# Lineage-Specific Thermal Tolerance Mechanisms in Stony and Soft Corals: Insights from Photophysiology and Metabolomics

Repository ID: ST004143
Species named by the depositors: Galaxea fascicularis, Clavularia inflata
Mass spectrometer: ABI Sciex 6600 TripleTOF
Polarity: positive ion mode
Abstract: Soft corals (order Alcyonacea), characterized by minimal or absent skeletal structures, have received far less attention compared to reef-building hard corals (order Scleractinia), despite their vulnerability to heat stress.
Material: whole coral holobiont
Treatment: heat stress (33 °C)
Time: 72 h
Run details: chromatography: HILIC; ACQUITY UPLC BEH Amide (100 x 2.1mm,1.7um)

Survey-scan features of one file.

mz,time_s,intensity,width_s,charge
277.180,77,2.9e6,7,-
272.258,77,1.8e6,7,-
200.118,77,1.3e6,57,-
190.071,77,1.1e6,6,-
241.120,77,1.1e6,11,-
176.082,77,8.7e5,15,-
145.076,77,8.4e5,7,-
110.071,78,1.2e7,11,-
799.632,78,5.4e6,34,-
113.071,78,3.1e6,100,-
523.472,78,1.2e6,16,-
261.221,78,1.0e6,13,-
288.253,78,9.8e5,5,-
570.398,78,1.3e7,17,1
363.330,78,4.6e6,9,-
162.103,78,4.4e6,101,-
230.140,78,2.3e6,79,-
539.289,78,1.6e6,15,-
191.129,78,1.4e6,70,-
384.383,78,1.2e6,7,-
113.082,78,1.2e6,31,-
398.399,78,1.1e6,5,-
238.109,78,1.1e6,8,-
515.318,78,9.4e5,9,-
224.093,78,9.4e5,5,-
565.245,79,9.6e6,7,1
130.086,79,4.4e6,5,-
239.179,79,3.8e6,13,-
784.523,79,3.6e6,14,1
174.103,79,3.0e6,79,-
847.590,79,2.9e6,28,-
84.064,79,1.5e6,56,-
227.129,79,1.5e6,55,-
534.276,79,1.4e6,17,-
85.511,79,1.3e6,10,-
213.164,79,1.3e6,12,-
260.209,79,1.2e6,11,-
521.457,79,1.2e6,11,-
587.503,79,1.0e6,8,-
96.044,80,4.6e6,17,-
764.639,80,3.0e6,9,1
764.559,80,2.4e6,32,-
199.098,80,1.9e6,42,-
838.625,80,1.6e6,33,1
919.791,80,1.5e6,8,-
778.574,80,1.2e6,22,-
300.290,80,1.1e6,10,-
828.551,80,1.0e6,37,-
88.290,80,8.5e5,21,-
734.593,80,6.3e6,8,1
792.590,80,6.0e6,32,-
240.124,80,1.3e6,55,-
286.310,80,1.2e6,5,-
147.067,80,1.2e6,59,-
596.412,80,1.1e6,7,-
227.104,80,8.0e5,7,-
732.578,81,5.2e6,7,1
352.257,81,4.8e6,11,-
736.608,81,4.4e6,7,-
175.098,81,3.9e6,84,-
782.509,81,3.6e6,15,1
82.065,81,3.2e6,86,-
810.635,81,2.9e6,5,-
370.368,81,2.8e6,6,-
85.399,81,2.6e6,14,-
730.562,81,2.2e6,13,1
556.382,81,1.3e6,14,-
534.400,81,1.2e6,12,-
87.068,81,1.1e6,41,-
131.086,81,9.3e5,26,-
822.637,81,9.2e5,18,-
582.401,81,8.6e5,3,-
738.624,82,2.2e6,7,1
704.546,82,1.4e6,7,-
765.563,82,1.3e6,33,-
891.760,82,1.2e6,5,-
531.335,82,1.1e6,10,-
824.654,82,1.1e6,13,-
834.601,82,9.6e6,35,1
88.514,82,7.6e6,38,-
710.593,82,3.8e6,8,1
135.092,82,2.1e6,61,-
708.576,82,1.7e6,11,1
568.383,82,1.5e6,18,-
161.133,82,1.0e6,12,-
283.175,82,9.9e5,6,-
239.129,82,9.5e5,11,-
250.180,82,9.3e5,10,-
326.342,82,9.1e5,3,-
291.195,82,8.5e5,6,-
88.625,83,3.8e6,27,-
85.076,83,3.7e6,100,-
706.561,83,2.2e6,13,-
737.612,83,2.1e6,9,-
149.107,83,1.5e6,57,-
90.067,83,1.2e6,47,-
990.578,83,8.5e5,4,-
846.586,84,4.8e6,27,-
85.399,84,3.1e6,3,-
209.048,84,2.2e6,8,-
781.595,84,2.5e6,36,-
86.953,84,1.9e6,12,-
125.090,84,1.3e6,92,-
334.295,84,1.2e6,8,-
290.269,85,7.0e6,11,1
112.087,85,5.1e6,79,-
819.607,85,2.3e6,36,-
837.618,85,2.1e6,32,-
165.077,85,1.2e6,35,-
712.605,85,1.2e6,6,-
145.076,85,9.4e5,5,-
317.211,86,6.7e6,7,1
335.222,86,6.0e6,5,1
972.567,86,5.4e6,36,-
684.578,86,3.6e6,11,1
108.081,86,3.3e6,42,-
176.118,86,2.7e6,59,-
121.076,86,2.6e6,40,-
829.639,86,2.1e6,18,-
547.404,86,1.7e6,9,-
956.568,86,1.1e6,11,-
202.134,86,1.1e6,21,-
818.556,86,1.1e6,24,-
211.098,86,1.0e6,7,-
88.737,86,9.1e5,32,-
110.071,86,1.3e7,7,-
188.092,86,1.0e7,7,1
974.582,86,7.1e6,30,-
94.065,86,3.4e6,61,-
316.321,86,3.1e6,5,-
790.574,86,2.3e6,44,-
830.565,86,2.3e6,38,-
87.092,86,2.1e6,55,-
954.557,86,1.2e6,10,-
951.585,86,1.2e6,28,-
179.093,86,1.0e6,34,-
152.093,86,9.8e5,17,-
96.056,87,9.3e6,35,-
123.092,87,7.3e6,90,-
752.563,87,5.4e6,13,1
148.087,87,4.1e6,99,-
170.081,87,3.5e6,7,-
126.103,87,2.0e6,74,-
808.623,87,1.9e6,28,-
976.589,87,1.8e6,26,-
848.594,87,1.3e6,31,-
257.226,87,1.2e6,5,-
175.087,88,7.4e6,14,-
771.606,88,3.8e6,36,-
796.584,88,3.8e6,9,-
774.549,88,2.8e6,7,1
150.103,88,2.6e6,61,-
854.555,88,1.4e6,26,-
175.123,88,1.3e6,57,-
225.113,88,1.1e6,27,-
757.594,88,9.8e5,7,-
554.493,88,6.0e6,6,1
73.076,88,3.9e6,79,-
656.547,88,3.8e6,7,1
85.399,88,3.4e6,5,-
137.082,88,2.9e6,77,-
162.077,88,2.0e6,75,-
590.515,88,1.6e6,5,-
796.522,88,1.3e6,7,-
930.557,88,1.2e6,9,-
769.558,88,1.1e6,15,-
948.567,89,5.1e6,32,1
946.551,89,3.7e6,26,-
754.574,89,2.6e6,21,1
823.593,89,2.3e6,28,-
359.294,89,2.0e6,7,-
173.107,89,1.6e6,65,-
376.321,89,1.6e6,7,-
760.535,89,1.6e6,6,-
86.071,89,1.1e6,38,-
192.149,89,9.7e5,18,-
166.134,89,9.3e5,34,-
395.315,90,1.1e7,6,1
377.305,90,1.0e7,7,1
109.076,90,8.7e6,13,-
403.284,90,1.5e6,7,-
952.595,90,1.1e6,18,-
154.109,90,8.5e5,15,-
720.541,90,8.9e6,7,1
558.488,90,6.6e6,7,1
118.061,90,1.8e6,6,-
375.214,90,1.6e6,11,-
236.164,90,1.2e6,30,-
333.206,90,1.1e6,9,-
370.259,90,1.1e6,5,-
112.112,90,8.8e5,14,-
189.088,90,8.1e5,5,-
95.060,91,9.4e6,100,-
820.572,91,9.1e6,26,1
800.565,91,8.2e6,13,-
767.579,91,6.0e6,42,-
824.604,91,4.9e6,28,1
828.635,91,3.3e6,21,-
242.284,91,2.5e6,30,-
738.549,91,2.1e6,8,1
